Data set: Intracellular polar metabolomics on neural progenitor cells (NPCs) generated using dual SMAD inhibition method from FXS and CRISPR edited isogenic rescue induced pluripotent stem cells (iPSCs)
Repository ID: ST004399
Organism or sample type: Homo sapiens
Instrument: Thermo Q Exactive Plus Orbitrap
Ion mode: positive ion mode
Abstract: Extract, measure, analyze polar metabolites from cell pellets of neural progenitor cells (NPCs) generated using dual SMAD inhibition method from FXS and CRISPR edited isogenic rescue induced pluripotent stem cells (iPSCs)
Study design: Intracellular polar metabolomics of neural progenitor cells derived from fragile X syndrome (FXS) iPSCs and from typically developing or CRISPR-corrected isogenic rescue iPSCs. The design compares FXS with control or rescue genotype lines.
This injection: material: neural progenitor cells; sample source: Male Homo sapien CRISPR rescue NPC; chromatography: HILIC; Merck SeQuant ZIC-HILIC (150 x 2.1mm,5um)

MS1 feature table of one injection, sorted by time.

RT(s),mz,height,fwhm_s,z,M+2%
455,160.076,6.2e4,17,-,-
455,339.047,5.9e4,9,-,-
455,99.044,5.2e4,9,-,-
457,442.059,3.5e5,11,-,-
457,391.053,3.4e5,11,-,-
457,287.044,2.9e5,13,-,-
457,503.051,2.9e5,11,-,-
457,719.057,2.7e5,10,-,-
457,181.037,1.9e5,11,-,-
457,707.075,1.2e5,10,-,-
457,289.041,1.0e5,10,-,-
457,605.063,9.5e4,10,-,-
457,603.065,7.5e4,9,-,-
457,212.075,5.3e4,13,-,-
457,79.229,5.0e4,7,-,-
457,79.007,4.4e4,6,-,-
458,342.044,3.8e5,11,-,-
458,283.049,3.6e5,10,-,-
458,393.050,3.4e5,11,-,-
458,450.047,2.1e5,13,-,-
458,395.047,2.0e5,10,-,-
458,495.062,1.8e5,13,-,-
458,389.056,1.8e5,11,-,-
458,159.076,1.2e5,147,-,-
458,552.060,1.1e5,10,-,-
458,660.063,1.0e5,11,-,-
458,344.041,8.6e4,10,-,-
458,550.062,7.8e4,9,-,-
458,452.044,5.8e4,7,-,-
458,401.158,5.5e4,11,-,-
458,662.060,5.4e4,7,-,-
459,157.061,7.8e4,26,-,-
459,721.054,7.8e4,10,-,-
459,365.105,5.9e4,20,-,-
461,178.071,4.2e5,10,-,-
461,274.092,3.8e5,11,-,-
461,198.010,2.6e5,26,-,-
461,212.086,2.2e5,10,-,-
461,184.073,1.0e5,27,-,-
461,127.050,8.5e4,50,-,-
461,240.142,7.5e4,36,-,-
461,365.206,7.3e4,33,-,-
461,275.135,5.9e4,10,-,-
461,136.067,5.6e4,36,-,-
462,310.113,2.6e5,13,-,-
462,212.085,2.4e5,30,-,-
462,132.065,1.9e5,24,-,-
462,292.102,1.4e5,9,-,-
462,247.140,1.2e5,14,-,-
462,183.076,1.0e5,17,-,-
462,201.160,9.8e4,23,-,-
462,97.029,8.1e4,19,-,-
462,186.076,7.4e4,46,-,-
462,128.143,5.8e4,20,-,-
462,76.040,4.8e4,13,-,-
464,114.055,3.4e5,37,-,-
464,212.106,2.6e5,23,-,-
464,380.112,2.1e5,13,-,-
464,362.101,1.9e5,14,-,-
464,195.080,1.7e5,6,-,-
464,212.109,1.0e5,6,-,-
464,348.070,1.0e5,7,-,-
464,249.144,9.9e4,30,-,-
464,268.119,7.8e4,16,-,-
464,268.089,7.0e4,32,-,-
464,222.097,6.8e4,23,-,-
464,141.006,6.5e4,29,-,-
465,263.073,8.8e4,10,-,-
465,257.113,8.5e4,39,-,-
465,232.082,6.7e4,29,-,-
465,195.076,5.5e4,16,-,-
465,165.066,5.2e4,9,-,-
467,101.108,3.0e5,84,-,-
467,167.154,2.4e5,209,-,-
467,180.138,2.3e5,16,-,-
467,198.123,1.5e5,34,-,-
467,428.275,1.5e5,27,-,-
467,183.149,1.4e5,23,-,-
467,154.050,9.4e4,33,-,-
467,234.133,7.4e4,23,-,-
467,196.108,6.6e4,10,-,-
467,205.097,6.3e4,10,-,-
468,164.029,3.9e5,14,-,-
468,284.196,1.7e5,17,-,-
468,175.086,1.4e5,53,-,-
468,198.043,1.3e5,9,-,-
468,332.095,9.9e4,9,-,-
468,210.112,9.1e4,93,-,-
468,103.123,7.1e4,16,-,-
468,163.112,6.0e4,37,-,-
469,251.123,3.8e5,11,-,-
469,134.117,1.3e5,46,-,-
469,228.086,1.0e5,16,-,-
469,223.107,8.0e4,54,-,-
469,248.113,7.1e4,34,-,-
469,181.133,6.9e4,21,-,-
469,161.071,6.8e4,16,-,-
469,263.081,4.9e4,10,-,-
471,166.086,2.6e5,19,-,-
471,118.082,1.8e5,51,-,-
471,121.076,1.5e5,29,-,-
471,339.373,1.4e5,34,-,-
471,204.179,1.4e5,40,-,-
471,202.107,1.3e5,24,-,-
471,170.081,1.3e5,76,-,-
471,168.149,1.3e5,60,-,-
471,185.165,1.2e5,54,-,-
471,666.131,1.1e5,11,-,-
471,200.139,1.0e5,26,-,-
471,297.111,9.9e4,10,-,-
471,299.052,8.1e4,6,-,-
471,122.096,8.0e4,14,-,-
471,118.092,7.6e4,19,-,-
471,180.065,7.2e4,27,-,-
471,137.107,7.1e4,13,-,-
471,167.093,7.0e4,11,-,-
471,207.112,5.9e4,10,-,-
472,178.058,4.1e5,16,-,-
472,184.097,2.6e5,19,-,-
472,137.071,2.3e5,26,-,-
472,184.144,1.2e5,30,-,-
472,178.086,7.3e4,14,-,-
472,134.071,6.3e4,21,-,-
474,182.092,1.3e5,48,-,-
474,291.118,1.1e5,9,-,-
474,145.170,6.9e4,10,-,-
475,157.074,1.2e5,13,-,-
475,132.090,1.1e5,13,-,-
475,230.102,7.5e4,19,-,-
475,163.098,6.9e4,9,-,-
475,152.082,6.4e4,13,-,-
477,93.045,1.1e5,19,-,-
477,452.880,8.9e4,10,-,-
477,161.096,6.4e4,11,-,-
478,192.113,3.8e5,54,-,-
478,220.108,2.5e5,20,-,-
478,202.097,2.3e5,11,-,-
478,166.134,2.0e5,40,-,-
478,91.055,1.9e5,58,-,-
478,247.106,1.9e5,24,-,-
478,190.097,1.6e5,27,-,-
478,270.109,1.4e5,46,-,-
478,148.087,1.2e5,30,-,-
478,210.054,1.0e5,7,-,-
478,224.139,9.4e4,24,-,-
478,143.039,7.9e4,16,-,-
478,192.138,7.8e4,17,-,-
478,116.126,7.3e4,14,-,-
478,120.081,7.0e4,14,-,-
478,211.144,6.2e4,11,-,-
479,102.092,4.7e5,114,-,-
479,197.128,4.5e5,29,-,-
479,153.102,4.5e5,26,-,-
479,179.118,3.2e5,53,-,-
479,139.106,2.9e5,68,-,-
479,175.144,2.4e5,6,-,-
479,154.058,2.4e5,11,-,-
479,212.212,2.2e5,34,-,-
479,180.102,1.7e5,21,-,-
479,135.092,1.6e5,50,-,-
479,136.087,1.5e5,27,-,-
479,154.097,1.5e5,54,-,-
479,215.139,1.4e5,51,-,-
479,194.077,1.2e5,7,-,-
479,178.097,1.2e5,27,-,-
479,112.112,1.1e5,13,-,-
479,187.144,1.1e5,27,-,-
479,181.028,1.0e5,13,-,-
479,105.074,9.2e4,31,-,-
479,164.128,8.6e4,63,-,-
479,204.113,8.2e4,17,-,-
479,128.953,8.0e4,10,-,-
479,198.076,6.4e4,27,-,-
481,136.048,3.3e5,11,-,-
481,170.032,3.1e5,11,-,-
481,203.052,2.8e5,10,-,-
481,132.085,2.3e5,10,-,-
481,154.086,1.7e5,46,-,-
481,150.102,1.3e5,21,-,-
481,115.050,1.1e5,10,-,-
481,106.099,9.4e4,24,-,-
481,227.125,9.3e4,6,-,-
481,115.106,7.8e4,11,-,-
481,249.101,5.8e4,14,-,-
482,158.129,3.2e5,61,-,-
482,178.071,2.8e5,13,-,-
482,132.060,2.0e5,9,-,-
482,168.113,1.5e5,27,-,-
482,165.051,1.5e5,13,-,-
482,152.022,1.3e5,16,-,-
482,200.092,9.2e4,31,-,-
482,239.248,8.9e4,24,-,-
482,172.144,6.6e4,13,-,-
484,144.113,4.5e5,40,-,-
484,261.126,3.5e5,23,-,-
484,89.108,3.2e5,60,-,-
484,132.092,2.4e5,7,-,-
484,280.092,1.9e5,17,-,-
484,405.209,1.6e5,13,-,-
484,159.091,1.3e5,26,-,-
